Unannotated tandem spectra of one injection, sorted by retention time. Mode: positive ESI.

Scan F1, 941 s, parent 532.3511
ions = [(487.3128, 100), (431.2744, 25), (532.3528, 23)]

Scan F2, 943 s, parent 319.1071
ions = [(263.0459, 100), (319.1082, 65)]

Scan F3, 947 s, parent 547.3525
ions = [(530.4266, 100), (505.3039, 22), (487.2845, 22), (529.5609, 19)]

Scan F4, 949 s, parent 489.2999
ions = [(377.1765, 100), (376.1738, 63), (433.2399, 46), (375.1698, 10), (432.2353, 10), (415.2021, 7), (321.1130, 6), (320.1130, 5)]

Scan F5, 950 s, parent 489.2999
ions = [(433.2759, 100), (432.3548, 32), (377.1927, 14), (471.3053, 9), (376.2011, 7), (431.4741, 5)]

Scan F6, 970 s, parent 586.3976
ions = [(526.4159, 100), (487.3409, 97), (568.5953, 24), (569.4651, 18), (431.3518, 18), (545.3242, 13), (525.3585, 12), (530.3903, 9), (527.4434, 9), (529.3081, 7), (544.3631, 6), (551.4761, 5), (563.3914, 4), (567.5298, 4), (528.4014, 4)]

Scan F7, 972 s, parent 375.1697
ions = [(319.1084, 100), (375.1711, 58), (263.0461, 46)]

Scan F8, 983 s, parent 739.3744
ions = [(545.4517, 100), (654.3239, 96), (488.3691, 95), (695.6484, 68), (679.1005, 61), (721.6701, 59), (531.4498, 57), (641.6113, 54), (720.8340, 51), (657.5413, 49), (394.0345, 44), (681.2048, 42), (544.7236, 39), (396.8994, 38), (253.1132, 36), (455.2746, 34), (722.5214, 34), (525.4586, 33), (619.3973, 30), (677.3642, 29), (709.5167, 29), (731.5757, 29)]

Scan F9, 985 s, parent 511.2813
ions = [(493.3858, 100), (455.2704, 63), (454.2015, 58), (502.8757, 57), (494.3078, 49), (453.3437, 37), (451.3430, 37), (184.0275, 33), (311.2968, 27), (425.6698, 18), (475.4374, 15), (468.0151, 14), (448.8672, 14), (128.9188, 13), (452.4647, 13), (492.4142, 11), (371.1616, 10), (467.1621, 10), (340.6527, 10), (339.3531, 9), (381.2083, 9), (265.0288, 9)]

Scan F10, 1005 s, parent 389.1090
ions = [(371.3480, 100), (333.2128, 51), (331.1686, 19), (345.1433, 14), (372.3751, 14), (123.0588, 11), (255.2858, 9), (277.1870, 9), (361.3616, 8), (269.2510, 8), (317.1243, 8), (370.3774, 8), (353.3976, 7), (305.0135, 7), (231.1909, 7), (297.0866, 7), (163.1870, 6), (327.4028, 6), (251.2498, 6), (315.2447, 5), (230.2815, 5), (329.1928, 5)]

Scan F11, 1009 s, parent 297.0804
ions = [(281.0510, 100), (279.2192, 46), (280.3109, 12), (261.2910, 10), (219.1332, 4)]

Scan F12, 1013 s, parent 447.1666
ions = [(391.1489, 100), (335.1884, 96), (279.1161, 27), (271.2832, 17), (259.0260, 17), (429.3609, 13), (223.0514, 13), (289.1600, 13), (215.1437, 11), (431.2772, 9), (141.0612, 8), (241.1849, 7), (159.0741, 6), (389.3948, 5), (392.1801, 4)]

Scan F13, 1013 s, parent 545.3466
ions = [(184.0727, 100), (104.1067, 29), (185.0765, 26), (459.3352, 18), (128.9525, 13), (126.8912, 10), (405.0553, 10), (354.2509, 10), (476.0529, 10), (274.8422, 9), (138.8814, 9)]

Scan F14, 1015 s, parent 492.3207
ions = [(475.3410, 100), (195.0058, 16), (380.3000, 15), (484.0856, 7), (447.2976, 5)]

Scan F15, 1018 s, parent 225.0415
ions = [(207.1128, 100), (189.1763, 18), (183.1740, 15), (151.1082, 14), (165.1768, 11), (208.9992, 10), (167.0419, 8), (208.1933, 8), (206.2252, 7), (168.1701, 7), (95.0868, 6), (161.0968, 6), (109.1244, 6), (179.2016, 5), (105.0391, 5), (196.9608, 4), (166.1649, 4), (139.1216, 4)]

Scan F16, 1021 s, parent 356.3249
ions = [(320.3282, 100), (338.3432, 78), (268.0989, 49), (339.1965, 41), (300.2691, 34), (329.3241, 18), (295.1684, 14), (298.0924, 14), (296.2163, 9), (297.2766, 9), (267.0764, 8), (198.9781, 7), (283.2659, 7), (260.2796, 7), (227.1609, 6), (269.8152, 6), (188.0998, 5), (278.1153, 5), (310.1726, 5), (180.1454, 5), (103.9925, 5), (324.2689, 5)]

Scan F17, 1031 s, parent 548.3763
ions = [(184.0726, 100), (462.3860, 11)]

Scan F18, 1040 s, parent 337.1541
ions = [(319.2459, 100), (301.3146, 11), (295.2320, 9), (151.1270, 8), (320.3236, 8), (277.2796, 7), (191.2192, 6), (279.2536, 6), (209.1332, 6), (291.2179, 6), (263.1854, 6), (109.0242, 5), (249.1880, 5), (179.0481, 4), (225.1168, 4)]

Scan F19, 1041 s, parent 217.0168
ions = [(161.0694, 100), (157.0871, 94), (175.0936, 93), (133.1012, 93), (155.1124, 86), (199.1633, 71), (147.1750, 70), (135.1179, 63), (121.0415, 55), (173.0262, 50), (176.0143, 46), (189.1744, 43), (119.0307, 37), (149.1086, 13), (95.0784, 13), (158.0054, 13), (159.1760, 12), (107.1374, 12), (128.9698, 11), (81.0871, 10), (123.1210, 9), (105.1065, 8)]

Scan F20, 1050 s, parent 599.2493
ions = [(543.1885, 100), (313.1188, 49), (599.2511, 32), (184.0727, 31), (487.1256, 18), (369.1811, 18), (283.1082, 12), (181.0254, 5), (185.0765, 4)]

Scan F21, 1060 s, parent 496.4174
ions = [(479.4460, 100), (184.0128, 24), (478.4453, 21)]

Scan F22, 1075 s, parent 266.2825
ions = [(249.2043, 100), (248.2065, 86), (207.1320, 23), (97.0939, 22), (231.2674, 21), (164.9539, 19), (206.1909, 14), (109.1231, 14), (209.1005, 13), (83.0555, 13), (123.1174, 12), (178.1684, 11), (193.1483, 11), (111.1254, 10), (69.0287, 9), (224.1964, 9), (95.0632, 8), (80.9908, 8), (137.0846, 8), (182.1237, 7), (112.0415, 7), (208.0661, 6)]

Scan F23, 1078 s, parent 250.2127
ions = [(250.2134, 100), (241.9861, 6), (164.9190, 4), (204.1367, 3), (223.9748, 3), (165.0903, 2), (232.1657, 2), (233.1914, 2), (175.1121, 2), (176.1118, 1), (162.0991, 1), (137.9539, 1), (248.0115, 1), (166.1200, 1), (121.9604, 1), (193.1060, 1), (193.1145, 1)]

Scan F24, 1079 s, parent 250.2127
ions = [(232.1290, 100), (233.1046, 69), (206.1174, 26), (111.0815, 18), (194.1727, 17), (165.0540, 15), (123.0274, 15), (189.1310, 13), (176.1382, 13), (161.0757, 13), (208.0873, 12), (128.9716, 11), (215.1887, 11), (222.1521, 10), (138.0856, 10), (204.2617, 10), (209.0166, 10), (162.1942, 9), (136.0515, 9), (140.1628, 9), (166.1593, 8), (234.1543, 8)]

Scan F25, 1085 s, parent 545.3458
ions = [(527.4938, 100), (528.4622, 97), (485.3327, 77), (459.8820, 38), (487.3869, 35), (501.2472, 31), (536.6335, 25), (499.3903, 20), (469.4582, 20), (503.5155, 18), (522.9701, 17), (510.4754, 17), (441.4720, 15), (486.5418, 15), (460.9478, 14), (427.3247, 14), (402.2800, 13), (446.8184, 13), (230.1741, 13), (423.4148, 13), (502.1771, 13), (397.2010, 12)]

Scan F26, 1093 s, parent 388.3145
ions = [(371.2503, 100), (370.3452, 35), (303.1269, 17), (269.3195, 12), (328.2698, 12), (333.0851, 12), (379.4594, 11), (289.2013, 11), (330.1774, 11), (332.1381, 11), (353.3011, 8), (369.6539, 7), (361.1891, 7), (347.2322, 7), (262.3283, 5), (346.1788, 5), (248.2214, 5), (296.2941, 5), (223.0991, 5), (237.1380, 4)]

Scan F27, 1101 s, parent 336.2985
ions = [(318.1732, 100), (319.2368, 48), (280.1968, 22), (294.2801, 15), (238.1551, 15), (290.2086, 13), (252.2138, 12), (273.1589, 12), (140.1410, 11), (281.0646, 10), (265.1259, 9), (258.2024, 8), (301.2531, 8), (292.2136, 7), (276.1885, 7), (307.3431, 7), (207.0434, 6), (263.0610, 6), (262.1973, 6), (320.2543, 6), (113.0623, 6), (234.1282, 5)]

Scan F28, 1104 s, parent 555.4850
ions = [(278.1892, 100), (539.4017, 68), (415.2657, 39), (261.1265, 33), (538.4799, 31), (537.3444, 16), (243.2200, 15), (546.9547, 10), (497.3529, 9), (495.2751, 8), (328.1285, 8), (163.0501, 5), (329.2146, 4)]

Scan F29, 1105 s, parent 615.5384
ions = [(503.4590, 100), (476.4276, 38), (504.4400, 25), (502.4892, 16), (477.4744, 9), (460.4352, 7), (598.4759, 7), (475.4377, 5), (140.0747, 4)]

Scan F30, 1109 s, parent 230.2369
ions = [(88.0412, 100), (103.0333, 55), (116.1011, 31), (117.0875, 25), (130.0697, 14), (145.1592, 14), (131.1243, 13), (173.2112, 10), (74.0441, 10), (159.1975, 9), (187.2140, 8), (144.1735, 8), (57.0198, 7), (69.0972, 6), (101.0919, 6), (158.1393, 5), (114.1204, 5), (81.1114, 5), (210.2649, 5), (84.0937, 4)]

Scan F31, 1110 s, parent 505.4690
ions = [(489.3555, 100), (488.3339, 64), (365.3304, 52), (393.3947, 50), (279.2661, 46), (278.2041, 42), (422.1208, 25), (450.2689, 19), (424.2838, 18), (449.4174, 18), (363.3574, 17), (447.2803, 16), (392.7873, 14), (409.4500, 13), (448.2915, 13), (446.3187, 12), (461.2503, 11), (464.0602, 9), (364.3941, 9), (405.1409, 9), (484.1721, 8), (490.1022, 8)]

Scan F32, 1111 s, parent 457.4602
ions = [(229.1743, 100), (230.1491, 56), (228.1714, 54)]

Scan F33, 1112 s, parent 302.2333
ions = [(302.2351, 100), (215.1649, 2), (143.8746, 2), (183.1366, 2), (108.9942, 2), (270.8854, 2), (134.0842, 2), (99.0194, 2)]

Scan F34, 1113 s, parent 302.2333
ions = [(285.1911, 100), (284.1362, 24), (267.1588, 17), (275.2001, 7), (201.1211, 6), (199.1130, 4)]

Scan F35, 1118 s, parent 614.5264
ions = [(502.4346, 100), (503.4492, 58), (475.4125, 27), (597.4746, 19), (476.4349, 17), (460.4227, 13), (501.4765, 10), (140.0033, 5)]

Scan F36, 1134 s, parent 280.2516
ions = [(263.2189, 100), (245.2273, 40), (262.2035, 16), (244.2339, 4)]

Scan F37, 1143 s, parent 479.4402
ions = [(420.3414, 100), (251.2064, 72), (461.3604, 54), (419.3331, 53), (252.2162, 42), (250.1934, 37), (421.3466, 28), (462.3990, 18), (367.2647, 11), (391.3974, 9), (422.1890, 6), (417.4181, 5), (318.2163, 5), (273.0715, 4), (435.2327, 4)]

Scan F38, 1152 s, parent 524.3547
ions = [(184.0727, 100), (185.0763, 20), (186.0771, 13)]

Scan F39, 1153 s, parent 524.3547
ions = [(183.9834, 100), (506.3880, 76), (184.9870, 28), (186.0039, 19)]

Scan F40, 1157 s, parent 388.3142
ions = [(388.3196, 100), (300.2290, 39), (111.9211, 34), (133.0861, 18), (129.9316, 10), (235.1651, 10), (252.8207, 9), (159.1288, 8), (330.3399, 8), (111.9384, 7), (373.2501, 7), (264.1992, 7), (158.0735, 7), (290.1769, 6)]

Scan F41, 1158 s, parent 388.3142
ions = [(371.3360, 100), (370.2931, 55), (328.2418, 16), (235.1445, 12), (360.4301, 11), (353.2697, 10), (344.2117, 7), (329.2756, 6), (347.2957, 6), (343.4159, 6), (254.2735, 6), (346.3404, 5), (317.1819, 5), (293.2577, 5), (333.1302, 5), (286.2622, 5), (380.4200, 5), (332.2469, 4), (152.0152, 4)]

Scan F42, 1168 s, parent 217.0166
ions = [(157.0172, 100), (173.1250, 84), (199.1180, 75), (154.9916, 52), (147.0350, 42), (175.1328, 40), (161.1573, 32), (189.1813, 19), (176.0256, 19), (133.0528, 14), (95.1121, 14), (121.1310, 14), (135.0992, 12), (115.0299, 9), (149.1870, 8), (119.1194, 8), (158.0574, 7), (123.0624, 7), (129.0851, 7), (174.1657, 7), (111.0642, 6), (198.1248, 6)]

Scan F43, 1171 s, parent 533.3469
ions = [(515.4910, 100), (473.3716, 59), (487.2391, 41), (392.4457, 32), (516.4609, 32), (525.1006, 31), (475.4295, 21), (488.3522, 18), (339.2815, 16), (451.2332, 15), (413.3333, 14), (448.3097, 9), (459.3893, 9), (393.3478, 9), (417.8069, 9), (373.3700, 8), (431.4889, 7), (477.4705, 7), (391.3109, 7), (335.1188, 6), (470.7269, 6), (409.1957, 5)]

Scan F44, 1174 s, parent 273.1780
ions = [(255.2000, 100), (217.2496, 31), (163.0937, 17), (147.0948, 16), (177.0908, 16), (256.2496, 15), (149.1522, 14), (135.0691, 12), (231.2087, 10), (213.0910, 10), (131.0930, 9), (189.2184, 8), (175.1870, 7), (151.0544, 7), (203.1774, 6), (173.1113, 5), (161.1306, 5), (219.0360, 4), (139.0508, 4)]

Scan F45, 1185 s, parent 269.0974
ions = [(251.2440, 100), (233.2428, 30), (252.2537, 20), (227.1842, 9), (109.1114, 8), (123.0403, 7), (163.1780, 6), (209.2321, 5), (234.2904, 5), (181.1557, 5), (211.1722, 4), (223.1597, 4), (199.1280, 4)]

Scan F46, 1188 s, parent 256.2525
ions = [(238.2197, 100), (220.2136, 56), (239.2032, 27), (221.1980, 14), (237.2752, 4)]

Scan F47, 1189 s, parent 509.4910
ions = [(255.2312, 100), (256.2186, 55), (254.2381, 53), (491.4265, 5)]

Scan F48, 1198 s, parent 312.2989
ions = [(284.2686, 100), (294.2322, 38), (276.2447, 13), (295.2037, 12), (270.2478, 8), (152.1005, 6), (263.2510, 5), (135.0468, 5), (166.1545, 4), (252.2497, 4), (239.2561, 4)]

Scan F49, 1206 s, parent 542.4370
ions = [(283.2491, 100), (215.0729, 56), (284.2389, 5)]

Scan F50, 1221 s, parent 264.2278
ions = [(245.1837, 100), (246.2998, 67), (135.0725, 37), (175.1077, 19), (123.1257, 19), (149.1152, 17), (151.1317, 16), (165.1192, 15), (163.1702, 14), (189.0822, 13), (81.1153, 10), (247.2170, 9), (137.1725, 8), (194.2161, 8), (109.1239, 8), (121.0898, 8), (152.0892, 7), (222.2444, 7), (166.1630, 6), (176.1883, 6), (193.1643, 6), (205.2255, 5)]

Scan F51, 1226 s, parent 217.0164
ions = [(157.0780, 100), (173.0648, 79), (199.1650, 77), (155.0436, 73), (176.0374, 30), (175.0787, 29), (133.0489, 19), (111.0297, 14), (115.0796, 12), (161.1537, 12), (147.1319, 10), (135.0684, 8), (189.2072, 7), (129.1008, 6), (119.0832, 6), (149.0030, 5), (200.1609, 5), (156.1963, 5), (159.0219, 4), (89.0928, 4)]

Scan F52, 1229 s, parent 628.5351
ions = [(583.5143, 100), (460.4098, 43), (628.5356, 12)]

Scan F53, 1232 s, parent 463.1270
ions = [(128.9529, 100), (193.0122, 67), (403.3187, 64), (267.9441, 34), (330.9373, 31), (123.0793, 30), (460.0154, 30), (417.3370, 29), (378.4265, 28), (426.0687, 28), (453.7923, 26)]

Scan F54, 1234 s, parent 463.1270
ions = [(445.3761, 100), (403.2984, 47), (446.2229, 43), (444.4383, 29), (405.3054, 17), (407.3128, 17), (419.3891, 13), (427.3981, 12), (333.3316, 12), (297.1750, 11), (239.1271, 11), (255.1429, 11), (192.9062, 10), (428.4172, 9), (307.2352, 9), (357.4292, 8), (305.2655, 6), (391.3294, 6), (349.3648, 6), (306.2575, 6), (374.3897, 6), (404.2937, 6)]

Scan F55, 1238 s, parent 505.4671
ions = [(264.2163, 100), (505.4643, 24), (488.4105, 19), (487.4353, 19), (445.3434, 6), (446.3646, 6), (447.4016, 4)]

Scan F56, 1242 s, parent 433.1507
ions = [(377.1436, 100), (335.2269, 82), (321.0644, 26), (279.1266, 25), (271.2166, 10), (215.1369, 9), (244.9803, 8), (223.0544, 7)]

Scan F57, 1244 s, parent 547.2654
ions = [(491.2151, 100), (529.4822, 35), (530.4360, 25), (490.3056, 17), (528.7926, 14), (489.3801, 13), (487.4839, 7), (462.1152, 6), (503.1124, 6), (486.7800, 6), (293.2781, 4), (511.1123, 4)]

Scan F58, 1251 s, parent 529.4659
ions = [(487.3288, 100), (529.4615, 67), (511.4285, 20), (512.5048, 20), (164.0104, 15), (484.4992, 12), (441.3951, 8), (389.2685, 7), (473.2321, 5), (469.1286, 5), (471.3622, 4), (513.4035, 4)]

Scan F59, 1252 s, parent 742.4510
ions = [(724.4651, 100), (657.1608, 82), (698.4031, 55), (658.1548, 47), (501.2349, 47), (725.4980, 43), (683.7725, 41), (682.6362, 40), (433.3709, 29), (706.5065, 27), (489.2731, 25), (684.5065, 22), (602.3277, 22), (686.4156, 21), (733.4835, 15), (366.4260, 15), (184.0693, 15), (707.5609, 14), (526.6146, 14), (544.6462, 13), (361.3121, 13), (437.4969, 13)]

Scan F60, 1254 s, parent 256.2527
ions = [(239.1880, 100), (221.1799, 52), (238.2161, 40), (220.1772, 25), (219.2007, 7)]

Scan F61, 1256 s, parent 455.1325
ions = [(446.9126, 100), (437.3333, 96), (375.2528, 37), (213.1416, 26), (436.3827, 24), (395.1449, 23), (399.2570, 22), (397.3547, 20), (409.2767, 17), (438.3280, 17), (297.1793, 14), (419.3520, 13), (383.0632, 11), (393.4526, 11), (370.1074, 10), (325.2134, 10), (381.3427, 10), (427.3317, 10), (323.1866, 9), (401.1844, 9), (391.2740, 8), (192.9460, 8)]

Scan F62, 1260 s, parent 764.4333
ions = [(511.2353, 100), (455.2184, 31), (276.2291, 16)]

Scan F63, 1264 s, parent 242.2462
ions = [(102.0996, 100), (88.1044, 95), (116.1537, 78), (172.1431, 28), (224.1909, 18), (130.1189, 15), (84.9469, 13), (74.0447, 11), (225.2036, 9), (163.1427, 8), (95.0992, 8), (100.0649, 7), (113.0789, 6), (206.2083, 6), (149.1909, 5), (123.1667, 5), (144.1235, 5), (109.0214, 5), (187.0253, 5), (82.9846, 5), (137.1747, 5), (80.9093, 5)]

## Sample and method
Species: Homo sapiens
Mass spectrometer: LTQ Orbitrap Velos
This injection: time: 12 hours; method: lipidomics, positive mode; treatment: MERS-CoV delta35 mutant infection; material: Calu-3 2B4 cells
Project: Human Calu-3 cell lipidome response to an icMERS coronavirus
